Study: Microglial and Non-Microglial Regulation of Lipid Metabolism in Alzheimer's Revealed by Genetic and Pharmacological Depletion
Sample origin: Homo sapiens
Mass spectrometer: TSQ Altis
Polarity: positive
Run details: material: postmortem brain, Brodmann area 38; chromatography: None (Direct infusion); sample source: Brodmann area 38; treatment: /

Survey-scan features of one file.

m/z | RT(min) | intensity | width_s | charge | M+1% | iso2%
491.8 | 0.25 | 4.8e4 | 6 | - | - | -
453.8 | 0.25 | 2.4e4 | 9 | - | - | -
448.2 | 0.27 | 1.8e5 | 6 | - | - | -
352.3 | 0.27 | 1.2e5 | 3 | - | - | -
417.7 | 0.27 | 6.1e4 | 18 | - | - | -
440.2 | 0.28 | 3.2e5 | 5 | - | - | -
441.2 | 0.28 | 2.6e5 | 4 | - | - | -
571.5 | 0.28 | 1.0e5 | 4 | - | - | -
390.5 | 0.28 | 7.3e4 | 5 | - | - | -
557.0 | 0.28 | 7.3e4 | 4 | - | - | -
336.1 | 0.29 | 3.2e5 | 3 | - | - | -
420.2 | 0.29 | 3.0e5 | 3 | - | - | -
422.2 | 0.29 | 2.8e5 | 3 | - | - | -
490.3 | 0.29 | 2.7e5 | 2 | - | - | -
455.2 | 0.29 | 2.7e5 | 3 | - | - | -
421.2 | 0.29 | 2.4e5 | 3 | - | - | -
542.7 | 0.29 | 1.3e5 | 8 | - | - | -
579.1 | 0.29 | 8.8e4 | 5 | - | - | -
354.2 | 0.31 | 3.0e5 | 3 | - | - | -
460.3 | 0.31 | 2.8e5 | 3 | - | - | -
489.4 | 0.31 | 2.8e5 | 3 | - | - | -
498.8 | 0.31 | 4.4e4 | 11 | - | - | -
414.2 | 0.32 | 3.0e5 | 5 | - | - | -
491.0 | 0.32 | 2.2e5 | 6 | - | - | -
446.2 | 0.32 | 2.1e5 | 3 | - | - | -
346.2 | 0.32 | 5.8e4 | 5 | - | - | -
505.2 | 0.33 | 2.8e5 | 3 | - | - | -
294.2 | 0.33 | 2.5e5 | 3 | - | - | -
537.9 | 0.33 | 2.3e5 | 5 | - | - | -
378.4 | 0.33 | 1.6e5 | 4 | - | - | -
567.1 | 0.33 | 1.2e5 | 6 | - | - | -
450.9 | 0.33 | 3.0e4 | 4 | - | - | -
373.5 | 0.33 | 2.1e4 | 6 | - | - | -
523.4 | 0.35 | 2.8e5 | 4 | - | - | -
533.2 | 0.35 | 2.6e5 | 3 | - | - | -
498.4 | 0.35 | 8.2e4 | 5 | - | - | -
443.4 | 0.36 | 2.9e5 | 7 | 1 | 30 | -
336.1 | 0.36 | 2.9e5 | 3 | - | - | -
475.5 | 0.36 | 2.7e5 | 5 | - | - | -
476.2 | 0.36 | 2.6e5 | 5 | - | - | -
436.2 | 0.36 | 1.1e5 | 3 | - | - | -
598.0 | 0.36 | 8.1e4 | 13 | - | - | -
394.6 | 0.37 | 1.7e5 | 4 | - | - | -
356.3 | 0.37 | 1.6e5 | 10 | - | - | -
470.5 | 0.37 | 1.1e5 | 6 | - | - | -
357.7 | 0.37 | 6.6e4 | 5 | - | - | -
509.6 | 0.37 | 3.8e4 | 7 | - | - | -
399.4 | 0.39 | 3.1e5 | 3 | - | - | -
392.1 | 0.39 | 3.1e5 | 3 | - | - | -
380.3 | 0.39 | 2.8e5 | 3 | - | - | -
412.3 | 0.39 | 2.7e5 | 3 | - | - | -
456.3 | 0.39 | 2.3e5 | 3 | - | - | -
282.1 | 0.39 | 1.8e5 | 4 | - | - | -
539.4 | 0.40 | 2.7e5 | 3 | - | - | -
528.2 | 0.40 | 2.7e5 | 4 | - | - | -
491.5 | 0.40 | 2.5e5 | 3 | - | - | -
527.3 | 0.40 | 2.3e5 | 3 | - | - | -
469.9 | 0.40 | 1.7e5 | 5 | - | - | -
486.1 | 0.40 | 4.5e4 | 7 | - | - | -
594.0 | 0.41 | 2.8e5 | 3 | - | - | -
578.5 | 0.41 | 2.1e5 | 8 | - | - | -
208.1 | 0.41 | 1.8e5 | 3 | - | - | -
577.7 | 0.41 | 1.7e5 | 7 | - | - | -
584.1 | 0.41 | 1.6e5 | 6 | - | - | -
316.2 | 0.41 | 1.1e5 | 3 | - | - | -
412.9 | 0.41 | 1.0e5 | 6 | - | - | -
464.2 | 0.41 | 7.5e4 | 5 | - | - | -
514.5 | 0.41 | 6.6e4 | 5 | - | - | -
479.6 | 0.41 | 3.5e4 | 3 | - | - | -
500.2 | 0.43 | 3.2e5 | 6 | - | - | -
596.4 | 0.43 | 3.1e5 | 6 | - | - | -
462.1 | 0.43 | 2.2e5 | 2 | - | - | -
354.2 | 0.43 | 1.8e5 | 3 | - | - | -
421.3 | 0.43 | 1.5e5 | 3 | - | - | -
432.2 | 0.43 | 8.3e4 | 5 | - | - | -
598.4 | 0.44 | 3.0e5 | 3 | - | - | -
474.4 | 0.44 | 2.9e5 | 3 | 1 | 41 | -
348.2 | 0.44 | 2.8e5 | 3 | - | - | -
378.1 | 0.44 | 2.7e5 | 3 | - | - | -
505.6 | 0.44 | 2.2e5 | 5 | - | - | -
449.2 | 0.44 | 1.8e5 | 3 | - | - | -
362.2 | 0.44 | 1.4e5 | 3 | - | - | -
599.1 | 0.44 | 1.3e5 | 14 | - | - | -
342.4 | 0.44 | 1.1e5 | 3 | - | - | -
555.7 | 0.44 | 9.8e4 | 6 | - | - | -
500.5 | 0.44 | 4.3e4 | 6 | - | - | -
557.3 | 0.45 | 3.2e5 | 4 | - | - | -
437.1 | 0.45 | 3.0e5 | 3 | - | - | -
455.2 | 0.45 | 2.1e5 | 3 | - | - | -
599.4 | 0.45 | 2.1e5 | 5 | - | - | -
398.9 | 0.45 | 3.7e4 | 4 | - | - | -
512.3 | 0.47 | 2.9e5 | 3 | - | - | -
539.6 | 0.47 | 2.7e5 | 5 | - | - | -
463.2 | 0.47 | 2.3e5 | 5 | - | - | -
252.1 | 0.47 | 1.9e5 | 3 | - | - | -
489.2 | 0.48 | 2.7e5 | 3 | - | - | -
387.0 | 0.48 | 2.0e5 | 3 | - | - | -
448.0 | 0.48 | 4.6e4 | 5 | - | - | -
478.2 | 0.49 | 3.2e5 | 3 | - | - | -
580.0 | 0.49 | 7.4e4 | 8 | - | - | -
